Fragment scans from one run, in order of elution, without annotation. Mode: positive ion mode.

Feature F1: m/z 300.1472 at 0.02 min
74.1026	147
99.0829	55
113.1019	69
180.2182	87
189.0604	158
200.0537	92
237.2188	246
242.1202	267
244.2896	59
247.0189	67
258.1245	74
268.3083	999
273.8111	190
283.2567	948
284.2520	62

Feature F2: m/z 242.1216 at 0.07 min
109.0358	41
140.0232	110
142.0716	321
154.8400	105
167.1540	282
224.2484	999
225.1488	619

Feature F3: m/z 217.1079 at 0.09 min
110.9366	127
119.1396	148
129.0949	274
143.0590	29
155.1690	766
158.1540	340
159.0424	18
173.1730	999
177.1887	148
198.1244	101
199.2045	815
199.9722	73

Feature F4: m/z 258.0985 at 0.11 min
125.8915	14
138.9005	14
206.2379	14
221.0290	14
258.0967	999

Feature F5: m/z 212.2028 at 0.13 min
71.0206	80
83.0588	148
98.0827	196
141.1164	163
169.1938	200
170.0412	303
184.2176	173
194.0800	779
195.1931	999

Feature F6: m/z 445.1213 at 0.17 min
180.0770	12
180.8747	22
225.1778	33
234.1841	13
286.2144	38
296.7088	14
307.3329	11
313.2970	16
322.1714	12
325.3597	13
329.0542	14
341.1127	114
353.3472	20
360.7680	22
362.9311	209
363.6541	26
369.4234	19
371.3759	26
387.0695	70
405.1001	14
406.8652	49
408.9597	30
413.1870	17
427.2706	15
429.1418	999
436.9182	127
437.7127	41

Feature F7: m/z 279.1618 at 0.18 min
149.0245	546
156.0375	518
220.9726	999
238.8669	458

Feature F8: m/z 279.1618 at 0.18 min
81.0911	168
97.1169	40
149.0750	981
167.0944	334
189.2442	166
193.0569	88
195.0782	43
205.2204	999
207.2220	211
215.2240	37
219.1356	85
221.2654	482
223.2740	88
242.7505	96
251.3122	119
261.2811	270

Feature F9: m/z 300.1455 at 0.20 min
62.0939	71
82.9945	37
92.0878	44
125.1598	378
181.9191	64
223.1741	243
225.2738	543
256.2209	263
283.2746	999
284.3417	77

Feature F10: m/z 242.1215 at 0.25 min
59.9607	23
169.1888	64
179.1496	79
181.9536	73
196.0898	46
206.0326	229
207.1899	454
210.2214	227
214.1021	119
225.1401	999

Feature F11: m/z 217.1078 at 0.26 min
111.1023	64
129.0878	66
143.1345	67
155.1526	829
157.9430	113
173.1326	739
199.1433	999

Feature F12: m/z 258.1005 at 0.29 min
97.0134	14
99.1048	16
106.0656	14
131.1591	15
254.8437	17
258.0966	999

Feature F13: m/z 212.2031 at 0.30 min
86.0517	999
123.0841	14
124.1460	93
140.1253	102
152.1692	34
153.1382	92
154.2014	112
166.1100	51
170.1257	325
180.0991	53
195.2108	314

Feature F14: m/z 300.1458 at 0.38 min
105.9533	25
122.1330	34
173.0889	141
199.1472	64
211.1778	20
223.1303	310
227.1594	106
241.1000	95
257.2878	82
268.2160	999
272.0280	307
282.3096	945
283.2644	520

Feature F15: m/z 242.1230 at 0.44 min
129.0816	184
169.2019	151
185.1177	198
196.1050	147
200.1241	238
206.1894	154
207.2033	59
224.1575	999
225.1941	446

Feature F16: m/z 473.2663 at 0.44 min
122.8946	54
179.1266	221
181.1998	251
193.1265	722
209.1808	489
262.2791	174
297.0125	299
308.9710	350
313.2308	496
315.3090	291
335.2797	438
357.2625	150
358.1793	302
367.3125	377
370.8118	224
374.3192	259
375.3321	296
385.0722	301
387.0916	184
387.9116	77
389.0725	948
391.1272	525
400.9939	73
404.9189	92
410.0237	327
415.1360	999
429.0048	49
442.0275	236
455.3019	430

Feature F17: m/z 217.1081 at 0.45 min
83.1115	58
130.9628	57
147.1197	66
155.0673	999
157.0441	41
157.8655	71
161.1883	121
173.0931	691
175.1820	104
197.8777	20
199.0239	464
199.8495	133

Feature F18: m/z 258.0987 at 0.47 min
91.8707	18
119.8892	14
163.9279	15
258.0967	999

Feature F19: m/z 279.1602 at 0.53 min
90.9411	588
111.0300	584
121.9582	562
149.0230	853
220.9722	999
230.1355	848

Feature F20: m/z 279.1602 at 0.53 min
81.1128	154
121.0952	112
127.1377	37
135.0959	89
149.1115	307
151.1823	99
159.1371	34
165.1620	257
180.9213	173
194.1719	40
197.0635	102
205.0328	403
219.0307	91
221.0865	155
233.2429	66
261.2371	999

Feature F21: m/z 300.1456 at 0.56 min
118.1511	193
156.9207	885
172.2084	184
212.8367	342
241.0977	999
256.2423	205
258.0486	175
259.1747	372

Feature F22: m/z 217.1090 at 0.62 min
109.1347	85
128.0145	21
155.1451	924
156.9729	49
158.1193	50
171.1597	16
173.0612	836
199.1988	999

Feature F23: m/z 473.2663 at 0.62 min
122.9850	123
209.1584	297
220.8820	53
246.1560	73
256.1392	190
274.2486	257
302.9007	681
306.8416	135
313.1018	107
319.1256	232
322.8128	159
329.2545	53
331.0348	67
337.3374	206
341.2450	323
345.8671	218
387.9700	52
390.7698	90
399.2571	243
406.1872	127
411.1500	87
413.1452	993
415.2134	299
417.1536	539
428.4844	372
429.0931	308
430.1746	273
451.2362	552
454.0749	53
455.1623	999
456.4649	476

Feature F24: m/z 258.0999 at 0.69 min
105.9257	17
130.9150	14
146.1502	16
168.9070	15
258.0971	999

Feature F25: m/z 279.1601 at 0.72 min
100.0147	292
107.9328	289
178.1765	256
181.9964	261
198.7825	281
205.8964	291
220.9722	999
225.0588	306

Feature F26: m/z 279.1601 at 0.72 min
69.0706	18
81.0475	103
95.0354	79
101.1338	21
113.0792	162
139.1622	56
149.0244	342
155.1574	125
158.1304	22
194.9212	60
196.9089	188
202.0643	12
203.1755	35
205.0377	999
219.1002	35
221.1512	148
223.1832	109
233.2251	181
236.7441	27
242.8672	93
261.2195	247

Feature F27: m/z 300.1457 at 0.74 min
153.1950	57
189.2282	174
213.9380	55
216.2267	166
226.2510	64
240.2553	229
258.2431	64
265.2909	175
281.1714	138
283.3025	999

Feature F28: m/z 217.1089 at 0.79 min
111.1210	118
119.0687	43
129.0959	114
133.1713	19
143.0903	93
155.0703	691
158.0445	78
173.0166	978
176.0305	219
199.1178	999
200.2232	41

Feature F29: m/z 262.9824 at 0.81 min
80.9060	56
105.0201	282
122.1098	161
141.0955	134
177.2252	185
203.1095	114
205.2509	196
207.0314	85
220.2031	78
235.0054	54
245.2957	999
247.2494	177

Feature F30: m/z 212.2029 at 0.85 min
72.0866	967
100.1248	208
113.1532	75
138.1253	408
141.1739	999
155.1886	57
184.1413	599
194.0876	617

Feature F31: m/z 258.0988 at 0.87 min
142.1137	18
209.7711	16
248.2742	16
258.0966	999

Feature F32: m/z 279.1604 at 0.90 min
90.8885	369
132.8373	411
149.0239	484
153.8202	472
196.9292	500
220.9721	999
241.9489	413

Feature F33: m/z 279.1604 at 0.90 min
111.0083	24
137.1397	34
149.0541	450
167.1183	199
177.1901	51
191.1689	68
193.0544	134
205.0962	999
209.2555	22
225.1538	36
243.2304	97
261.2296	677
262.1105	66

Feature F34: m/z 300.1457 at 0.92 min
110.0274	37
116.0820	269
215.1158	72
215.8875	37
238.0640	133
239.2216	154
241.2304	75
242.0816	163
243.2658	222
264.1474	72
268.3129	292
280.2235	185
281.2154	326
282.3249	552
283.1371	999

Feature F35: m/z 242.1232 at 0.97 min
129.1437	240
142.1462	990
158.1841	278
200.1862	999
210.2617	679
214.1018	420

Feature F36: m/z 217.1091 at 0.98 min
123.1505	34
129.0093	39
155.1106	853
161.1108	119
173.1777	344
199.1984	999

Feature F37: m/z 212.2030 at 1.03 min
58.0131	87
86.1229	999
95.0840	205
136.1079	408
152.1651	741
156.1779	334
166.1876	165
180.2150	334
184.1849	94
194.1082	333

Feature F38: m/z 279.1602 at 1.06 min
122.0621	71
137.0710	105
139.0927	110
149.0489	269
153.1046	31
159.1507	40
167.1951	182
169.1118	16
196.8980	198
205.1674	999
219.1207	112
220.9327	270
233.1843	36
251.0263	14

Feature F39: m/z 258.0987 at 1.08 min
109.0540	14
125.9401	16
140.0331	16
154.9035	18
157.9035	13
185.0488	20
186.0591	19
192.2088	16
258.0971	999

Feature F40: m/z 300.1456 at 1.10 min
90.1270	158
95.0829	163
155.1306	129
254.1635	125
258.2491	101
265.3340	392
268.2816	999
269.3112	40
282.2322	804
283.2986	745

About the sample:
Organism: Homo sapiens
Acquired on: LTQ Orbitrap Velos
Run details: treatment: viral protein N plasmid; time: 48 h; strain: HEK293T; material: cells
Title: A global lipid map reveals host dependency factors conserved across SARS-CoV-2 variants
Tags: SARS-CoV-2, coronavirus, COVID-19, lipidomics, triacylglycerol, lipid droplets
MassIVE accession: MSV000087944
